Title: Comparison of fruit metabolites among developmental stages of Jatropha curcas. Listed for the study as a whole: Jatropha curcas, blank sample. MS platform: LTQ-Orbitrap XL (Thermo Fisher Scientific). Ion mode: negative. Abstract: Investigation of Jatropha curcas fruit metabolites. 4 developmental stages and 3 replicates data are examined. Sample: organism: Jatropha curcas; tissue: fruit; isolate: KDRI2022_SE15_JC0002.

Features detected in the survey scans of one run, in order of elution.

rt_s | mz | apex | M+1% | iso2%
1039 | 617.098 | 1.5e5 | - | -
1039 | 1085.203 | 1.4e5 | - | -
1039 | 1283.146 | 1.2e5 | - | -
1039 | 767.166 | 1.2e5 | - | -
1039 | 1097.472 | 9.8e4 | 73 | -
1040 | 619.129 | 7.7e5 | 35 | -
1040 | 769.145 | 7.2e5 | 34 | -
1040 | 637.139 | 2.8e5 | 31 | -
1040 | 1165.083 | 1.4e5 | - | -
1040 | 395.072 | 1.1e5 | - | -
1040 | 707.040 | 1.0e5 | - | -
1042 | 331.066 | 2.8e5 | - | -
1042 | 601.118 | 2.4e5 | 30 | 10
1042 | 337.092 | 1.6e5 | - | -
1042 | 683.145 | 1.5e5 | 44 | -
1042 | 686.156 | 1.1e5 | - | -
1044 | 1313.120 | 4.8e5 | 72 | 35
1044 | 586.051 | 2.2e5 | 65 | -
1044 | 634.170 | 1.8e5 | 29 | -
1044 | 559.223 | 1.6e5 | - | -
1044 | 541.053 | 1.5e5 | - | -
1045 | 649.154 | 3.3e5 | 57 | -
1045 | 659.181 | 2.8e5 | 21 | -
1045 | 613.176 | 2.2e5 | 27 | -
1045 | 378.076 | 1.3e5 | - | -
1045 | 672.157 | 1.1e5 | 39 | -
1045 | 579.191 | 1.0e5 | - | -
1047 | 627.566 | 9.3e5 | 57 | -
1047 | 656.056 | 6.7e5 | 56 | -
1047 | 987.094 | 4.1e5 | 42 | 11
1047 | 1179.431 | 2.0e5 | - | -
1047 | 209.045 | 1.9e5 | - | -
1047 | 926.243 | 1.7e5 | - | -
1047 | 678.196 | 1.6e5 | - | -
1047 | 613.110 | 9.9e4 | - | -
1049 | 403.124 | 2.7e5 | - | -
1049 | 469.061 | 1.6e5 | 28 | -
1051 | 706.576 | 2.6e5 | 64 | -
1051 | 327.108 | 1.6e5 | - | -
1051 | 373.113 | 1.6e5 | - | -
1051 | 1049.287 | 1.2e5 | - | -
1051 | 802.121 | 1.2e5 | 40 | -
1052 | 627.155 | 7.3e5 | 30 | 5
1052 | 797.140 | 1.2e5 | - | -
1052 | 737.550 | 1.2e5 | 61 | -
1052 | 337.113 | 1.0e5 | - | -
1054 | 675.191 | 5.9e5 | 38 | -
1054 | 769.196 | 5.1e5 | 40 | -
1054 | 621.071 | 3.8e5 | 21 | -
1054 | 567.032 | 2.0e5 | 61 | -
1054 | 728.269 | 1.4e5 | - | -
1054 | 1072.300 | 1.2e5 | - | -
1056 | 441.077 | 1.4e5 | - | -
1056 | 744.181 | 1.2e5 | - | -
1058 | 576.038 | 1.6e5 | 43 | -
1058 | 735.066 | 1.5e5 | 73 | -
1059 | 395.191 | 9.4e5 | 17 | -
1059 | 672.242 | 5.8e5 | 30 | -
1059 | 1133.301 | 2.8e5 | 44 | -
1059 | 503.197 | 2.5e5 | - | -
1059 | 673.327 | 2.1e5 | - | -
1059 | 233.102 | 2.0e5 | - | -
1059 | 299.076 | 2.0e5 | - | -
1059 | 543.103 | 1.6e5 | - | -
1059 | 819.218 | 1.4e5 | - | -
1059 | 545.100 | 1.4e5 | - | -
1059 | 349.186 | 1.0e5 | - | -
1059 | 1153.458 | 9.6e4 | - | -
1061 | 581.149 | 3.7e5 | 33 | -
1061 | 647.124 | 2.9e5 | 30 | -
1061 | 787.097 | 2.3e5 | 82 | -
1061 | 387.129 | 2.2e5 | - | -
1061 | 343.066 | 1.7e5 | - | -
1061 | 401.108 | 1.4e5 | - | -
1061 | 247.035 | 9.8e4 | - | -
1063 | 609.144 | 2.5e5 | - | -
1063 | 467.176 | 1.8e5 | - | -
1063 | 475.144 | 1.7e5 | - | -
1065 | 492.143 | 2.7e5 | 23 | -
1065 | 967.067 | 2.0e5 | 65 | -
1066 | 318.109 | 1.2e5 | - | -
1066 | 557.019 | 1.2e5 | 56 | -
1068 | 330.166 | 4.6e5 | - | -
1068 | 1151.068 | 4.5e5 | 49 | -
1068 | 465.103 | 3.4e5 | 17 | -
1068 | 654.041 | 1.4e5 | 82 | -
1068 | 463.181 | 9.8e4 | - | -
1070 | 575.030 | 2.6e5 | 57 | -
1070 | 566.025 | 2.2e5 | 49 | -
1070 | 593.150 | 2.2e5 | - | -
1070 | 728.269 | 1.6e5 | 32 | -
1070 | 1021.054 | 1.1e5 | 45 | -
1072 | 538.185 | 1.6e5 | - | -
1072 | 526.156 | 1.1e5 | - | -
1072 | 428.193 | 1.1e5 | - | -
1072 | 145.050 | 1.0e5 | - | -
1074 | 829.072 | 3.3e5 | 40 | -
1074 | 431.118 | 1.6e5 | - | -
1074 | 513.051 | 1.5e5 | - | -
1074 | 699.103 | 1.0e5 | 38 | -
1075 | 706.577 | 6.8e5 | 83 | -
1075 | 743.202 | 2.7e5 | 47 | -
1075 | 769.124 | 2.7e5 | 39 | -
1075 | 611.160 | 2.2e5 | 27 | -
1075 | 389.145 | 1.9e5 | - | -
1075 | 483.030 | 1.3e5 | - | -
1075 | 1414.157 | 1.3e5 | 74 | -
1077 | 347.007 | 2.2e5 | - | -
1077 | 582.038 | 1.4e5 | - | -
1079 | 642.232 | 7.2e5 | 24 | -
1079 | 587.254 | 5.8e5 | 24 | -
1079 | 564.056 | 3.7e5 | 53 | -
1079 | 491.045 | 2.7e5 | 21 | -
1079 | 513.092 | 2.5e5 | - | -
1079 | 473.186 | 2.5e5 | - | -
1079 | 329.100 | 2.4e5 | - | -
1079 | 1083.114 | 2.0e5 | 83 | 18
1079 | 515.089 | 1.7e5 | - | -
1079 | 273.003 | 1.1e5 | - | -
1081 | 631.056 | 9.2e5 | 29 | -
1081 | 541.053 | 3.5e5 | 53 | -
1081 | 645.072 | 2.7e5 | 26 | -
1081 | 943.197 | 2.0e5 | - | -
1081 | 627.155 | 1.6e5 | 36 | -
1081 | 998.176 | 1.1e5 | 68 | -
1081 | 1165.084 | 9.7e4 | 59 | -
1082 | 765.186 | 1.6e5 | - | -
1082 | 559.223 | 1.6e5 | - | -
1084 | 401.108 | 2.5e5 | - | -
1084 | 395.191 | 2.1e5 | 15 | -
1086 | 671.064 | 3.8e5 | 29 | 32
1086 | 984.196 | 2.4e5 | 42 | -
1086 | 475.033 | 2.1e5 | 21 | -
1086 | 855.056 | 1.4e5 | - | -
1086 | 285.061 | 9.6e4 | - | -
1088 | 950.088 | 6.4e5 | - | -
1088 | 589.118 | 3.1e5 | 37 | -
1088 | 773.228 | 2.2e5 | 35 | -
1088 | 1135.073 | 1.8e5 | 56 | -
1088 | 1154.087 | 1.7e5 | 38 | -
1088 | 445.098 | 1.1e5 | - | -
1089 | 732.062 | 3.1e5 | 73 | -
1089 | 461.165 | 2.5e5 | - | -
1089 | 623.124 | 2.3e5 | - | -
1089 | 571.071 | 2.1e5 | - | -
1089 | 1179.099 | 9.8e4 | 67 | -
1091 | 576.039 | 2.3e5 | 50 | -
1091 | 793.186 | 1.2e5 | 134 | -
1093 | 387.165 | 3.2e5 | 23 | -
1093 | 723.191 | 2.9e5 | - | -
1093 | 199.061 | 2.0e5 | - | -
1093 | 644.145 | 1.9e5 | 40 | -
1093 | 417.140 | 1.5e5 | - | -
1093 | 649.137 | 1.0e5 | - | -
1094 | 930.259 | 9.3e5 | 48 | 13
1094 | 617.127 | 6.5e5 | 26 | 39
1094 | 672.319 | 2.9e5 | - | -
1094 | 339.108 | 2.0e5 | - | -
1094 | 461.108 | 1.5e5 | 27 | -
1094 | 671.145 | 1.2e5 | - | -
1094 | 484.038 | 1.2e5 | 55 | -
1096 | 562.041 | 6.4e5 | 46 | -
1096 | 207.059 | 6.1e5 | - | -
1096 | 801.119 | 3.9e5 | 38 | 65
1096 | 1113.125 | 2.2e5 | 28 | -
1096 | 1159.292 | 1.9e5 | 66 | -
1096 | 553.035 | 1.8e5 | 52 | -
1096 | 491.119 | 1.8e5 | - | -
1096 | 650.795 | 1.6e5 | - | -
1096 | 989.109 | 1.1e5 | 33 | -
1099 | 1018.245 | 2.1e5 | 53 | -
1099 | 441.160 | 1.9e5 | - | -
1099 | 907.249 | 1.6e5 | - | -
1099 | 708.088 | 1.3e5 | 56 | -
1099 | 293.124 | 1.3e5 | - | -
1099 | 419.155 | 1.0e5 | - | -
1101 | 1047.260 | 5.0e5 | 64 | -
1101 | 325.092 | 4.2e5 | 19 | -
1101 | 371.098 | 3.6e5 | - | -
1101 | 566.025 | 1.9e5 | 72 | -
1101 | 699.082 | 1.7e5 | 72 | -
1101 | 581.134 | 1.5e5 | - | -
1101 | 1231.224 | 1.4e5 | 62 | -
1101 | 785.197 | 1.2e5 | - | -
1101 | 421.171 | 1.2e5 | - | -
1101 | 333.119 | 1.1e5 | - | -
1101 | 716.067 | 9.9e4 | 78 | -
1102 | 774.187 | 6.4e5 | 35 | -
1102 | 501.080 | 5.8e5 | 16 | 22
1102 | 814.212 | 4.6e5 | 36 | -
1102 | 755.276 | 3.8e5 | 31 | -
1102 | 685.072 | 2.7e5 | 33 | 59
1102 | 663.192 | 2.4e5 | - | -
1102 | 685.044 | 1.2e5 | 25 | -
1102 | 528.099 | 1.1e5 | - | -
1102 | 1133.058 | 1.1e5 | 62 | -
1104 | 865.197 | 5.8e5 | 46 | 14
1104 | 511.108 | 4.7e5 | 21 | -
1104 | 345.061 | 4.2e5 | 22 | -
1104 | 744.080 | 2.9e5 | 71 | -
1104 | 427.181 | 2.8e5 | - | -
1104 | 931.214 | 2.7e5 | 44 | -
1104 | 167.035 | 1.7e5 | - | -
1104 | 373.069 | 1.5e5 | - | -
1104 | 803.225 | 1.1e5 | - | -
1104 | 471.113 | 1.1e5 | - | -
1106 | 1203.297 | 2.6e5 | 64 | -
1106 | 400.088 | 1.8e5 | - | -
1106 | 719.276 | 1.7e5 | - | -
1106 | 1489.168 | 1.4e5 | 60 | -
1106 | 1082.179 | 1.3e5 | 101 | -
1106 | 427.087 | 1.0e5 | - | -
1106 | 713.147 | 1.0e5 | - | -
1106 | 1453.275 | 9.8e4 | - | -
1107 | 697.174 | 2.0e5 | 40 | -
1107 | 337.106 | 1.8e5 | - | -
1107 | 518.159 | 1.5e5 | - | -
1107 | 1307.183 | 1.5e5 | 57 | 25
1107 | 951.487 | 1.5e5 | - | -
1107 | 1246.847 | 1.4e5 | - | -
1107 | 1141.302 | 1.0e5 | 65 | -
1109 | 844.242 | 6.7e5 | 87 | -
1109 | 662.130 | 6.4e5 | 54 | -
1109 | 675.693 | 4.8e5 | - | -
1109 | 831.179 | 4.7e5 | 79 | -
1109 | 173.045 | 4.6e5 | - | -
1109 | 557.061 | 4.3e5 | 26 | 62
1109 | 1000.228 | 3.9e5 | 101 | -
1109 | 119.050 | 3.6e5 | - | -
1109 | 725.265 | 3.3e5 | 44 | -
1109 | 1325.267 | 2.8e5 | 69 | -
1109 | 676.175 | 2.2e5 | - | -
1109 | 1077.295 | 2.1e5 | 82 | -
1109 | 675.215 | 1.8e5 | - | -
1109 | 435.060 | 1.6e5 | - | -
1109 | 913.131 | 1.5e5 | 95 | -
1109 | 1169.279 | 1.4e5 | 145 | -
1109 | 821.176 | 1.4e5 | - | -
1109 | 570.148 | 9.8e4 | - | -
1111 | 1167.419 | 3.4e5 | 56 | 19
1111 | 699.249 | 2.3e5 | - | -
1111 | 493.080 | 1.5e5 | - | -
1111 | 190.054 | 9.6e4 | - | -
1112 | 517.155 | 5.7e5 | - | -
1112 | 337.100 | 3.7e5 | - | -
1112 | 513.160 | 2.3e5 | - | -
1112 | 337.103 | 1.7e5 | - | -
1112 | 1437.778 | 1.5e5 | 81 | 50
1112 | 947.244 | 1.2e5 | 64 | -
1112 | 1321.196 | 1.1e5 | - | -
1112 | 499.145 | 1.1e5 | - | -
1112 | 461.035 | 1.0e5 | - | -
1114 | 983.098 | 9.2e5 | 42 | -
1114 | 175.061 | 4.8e5 | - | -
1114 | 361.150 | 3.2e5 | - | -
1114 | 654.041 | 3.1e5 | 59 | -
1114 | 1153.259 | 2.1e5 | 63 | -
1114 | 998.175 | 1.7e5 | 58 | -
1114 | 685.043 | 1.1e5 | - | -
1116 | 950.088 | 6.0e5 | - | -
1117 | 609.144 | 4.8e5 | 24 | -
1117 | 305.077 | 2.4e5 | - | -
1117 | 967.067 | 1.4e5 | - | -
1117 | 863.078 | 1.1e5 | - | -
1117 | 474.540 | 1.0e5 | - | -
1117 | 576.032 | 9.8e4 | - | -
1117 | 387.224 | 9.8e4 | - | -
1119 | 875.324 | 6.6e5 | 39 | -
1119 | 431.119 | 3.2e5 | - | -
1119 | 784.093 | 2.3e5 | 68 | -
1119 | 1179.431 | 1.6e5 | 33 | -
1119 | 395.110 | 1.5e5 | - | -
1119 | 655.150 | 1.3e5 | 45 | -
1119 | 492.035 | 1.2e5 | 58 | -
1119 | 977.109 | 1.1e5 | 65 | -
1121 | 404.149 | 8.8e5 | 16 | 5
1121 | 659.393 | 4.8e5 | 30 | 9
1121 | 575.030 | 4.0e5 | 54 | -
1121 | 440.928 | 3.4e5 | 23 | 61
1121 | 1152.071 | 3.0e5 | - | -
1121 | 422.159 | 2.8e5 | 27 | -
1121 | 773.082 | 2.7e5 | 41 | 56
1121 | 438.930 | 2.5e5 | - | -
1121 | 399.025 | 2.1e5 | - | -
1121 | 384.078 | 1.8e5 | - | -
1121 | 300.192 | 1.7e5 | - | -
1121 | 215.032 | 1.4e5 | - | -
1121 | 863.103 | 1.1e5 | 122 | -
1121 | 962.497 | 9.9e4 | - | -
1121 | 698.294 | 9.6e4 | - | -
1123 | 1145.684 | 4.4e5 | 73 | 29
1123 | 891.197 | 2.8e5 | 43 | -
1123 | 603.061 | 2.4e5 | 32 | -
1123 | 865.196 | 1.9e5 | 54 | -
1123 | 443.082 | 1.8e5 | - | -
1123 | 817.073 | 1.3e5 | 47 | -
1123 | 1049.288 | 1.0e5 | 60 | 67
1124 | 697.210 | 7.1e5 | 31 | -
1124 | 568.070 | 6.5e5 | 30 | 80
1124 | 732.062 | 3.8e5 | 52 | -
1124 | 528.164 | 2.8e5 | 26 | -
1124 | 1178.428 | 2.6e5 | - | -
1124 | 391.124 | 2.4e5 | - | -
1124 | 827.202 | 1.3e5 | 40 | -
1124 | 317.040 | 1.0e5 | - | -
1126 | 207.059 | 9.7e5 | 11 | -
1126 | 394.107 | 8.9e5 | - | -
1126 | 399.092 | 6.7e5 | 20 | -
1126 | 208.054 | 1.7e5 | - | -
1126 | 333.119 | 1.5e5 | - | -
1126 | 1448.787 | 1.4e5 | 97 | -
1126 | 865.296 | 1.2e5 | - | -
1126 | 1003.087 | 9.9e4 | - | -
1128 | 970.086 | 5.7e5 | 29 | 9
1128 | 571.046 | 2.2e5 | 62 | -
1128 | 593.150 | 1.7e5 | - | -
1128 | 279.054 | 1.6e5 | - | -
1128 | 304.112 | 1.6e5 | - | -
1130 | 351.129 | 2.2e5 | - | -
1130 | 568.041 | 2.1e5 | 43 | -
1130 | 474.025 | 1.7e5 | - | -
1130 | 344.182 | 1.4e5 | - | -
1130 | 950.061 | 9.9e4 | - | -
1132 | 551.038 | 5.1e5 | 65 | -
1132 | 1103.083 | 2.6e5 | 51 | 26
1132 | 305.077 | 2.4e5 | - | -
1132 | 465.019 | 2.3e5 | 57 | -
1132 | 564.027 | 2.0e5 | 42 | -
1132 | 1135.073 | 1.6e5 | 62 | -
1132 | 542.032 | 1.5e5 | 71 | -
1132 | 679.077 | 1.5e5 | - | -
1132 | 1129.063 | 1.2e5 | 76 | -
1133 | 1147.073 | 4.1e5 | 50 | 25
1133 | 819.088 | 3.4e5 | 46 | 12
1133 | 1165.584 | 2.0e5 | 58 | -
1133 | 756.593 | 1.5e5 | 77 | -
1133 | 565.155 | 1.4e5 | - | -
1133 | 600.026 | 1.3e5 | 59 | -
1133 | 773.228 | 1.3e5 | - | -
1133 | 484.038 | 1.1e5 | - | -
1133 | 567.033 | 1.0e5 | 57 | -
1133 | 291.014 | 1.0e5 | - | -
1135 | 447.150 | 5.6e5 | 19 | -
1135 | 615.111 | 2.7e5 | 33 | 26
1135 | 657.166 | 2.2e5 | 38 | -
1135 | 1143.099 | 1.5e5 | 55 | -
1135 | 385.113 | 1.2e5 | - | -
1135 | 960.270 | 1.0e5 | - | -
1137 | 207.059 | 7.7e5 | - | -
1137 | 928.243 | 2.8e5 | 39 | -
1137 | 1137.088 | 2.4e5 | 68 | -
1137 | 799.103 | 1.4e5 | 45 | 67
1137 | 1159.277 | 1.3e5 | - | -
1138 | 509.040 | 8.1e5 | 25 | 55
1138 | 869.213 | 7.4e5 | 42 | -
1138 | 325.048 | 5.2e5 | 16 | 37
1138 | 677.243 | 4.3e5 | 31 | -
1138 | 625.140 | 3.0e5 | 35 | -
1138 | 352.067 | 1.7e5 | - | -
1138 | 1137.590 | 1.3e5 | 128 | -
1138 | 696.077 | 1.2e5 | - | -
1138 | 645.072 | 1.2e5 | - | -
1138 | 1265.136 | 1.1e5 | - | -
1138 | 1145.070 | 1.1e5 | 51 | -
1138 | 1108.109 | 1.0e5 | - | -
1138 | 632.063 | 9.6e4 | - | -
1140 | 381.176 | 3.1e5 | 19 | -
1140 | 577.046 | 2.9e5 | - | -
1140 | 1125.088 | 2.5e5 | - | -
1140 | 1109.595 | 2.3e5 | - | -
1140 | 671.254 | 1.9e5 | - | -
1140 | 245.081 | 1.6e5 | - | -
1140 | 1465.131 | 1.6e5 | 70 | -
1140 | 467.035 | 1.2e5 | 58 | -
1140 | 601.144 | 1.0e5 | - | -
1140 | 577.547 | 1.0e5 | - | -
1140 | 627.171 | 9.7e4 | - | -
1142 | 325.092 | 1.6e5 | - | -
1142 | 562.040 | 1.2e5 | 84 | -
1142 | 355.103 | 9.7e4 | - | -
1143 | 601.233 | 1.7e5 | - | -
1143 | 720.157 | 1.6e5 | 97 | -
1143 | 375.092 | 1.4e5 | - | -
1143 | 815.057 | 1.0e5 | 35 | -
1145 | 663.082 | 8.6e5 | 29 | 7
1145 | 983.098 | 7.1e5 | 43 | -
1145 | 987.093 | 3.7e5 | 39 | -
1145 | 725.207 | 3.6e5 | 38 | -
1145 | 950.088 | 1.9e5 | - | -
1145 | 657.181 | 1.3e5 | - | -
1145 | 727.244 | 1.2e5 | - | -
1145 | 761.397 | 1.0e5 | - | -
1147 | 994.114 | 1.5e5 | 35 | -
1147 | 679.077 | 1.3e5 | - | -
1147 | 482.040 | 9.8e4 | - | -
1147 | 237.043 | 9.8e4 | - | -
1149 | 498.124 | 6.1e5 | 25 | -
1149 | 193.050 | 4.6e5 | 10 | -
1149 | 125.024 | 2.8e5 | - | -
1149 | 569.150 | 1.3e5 | 27 | -
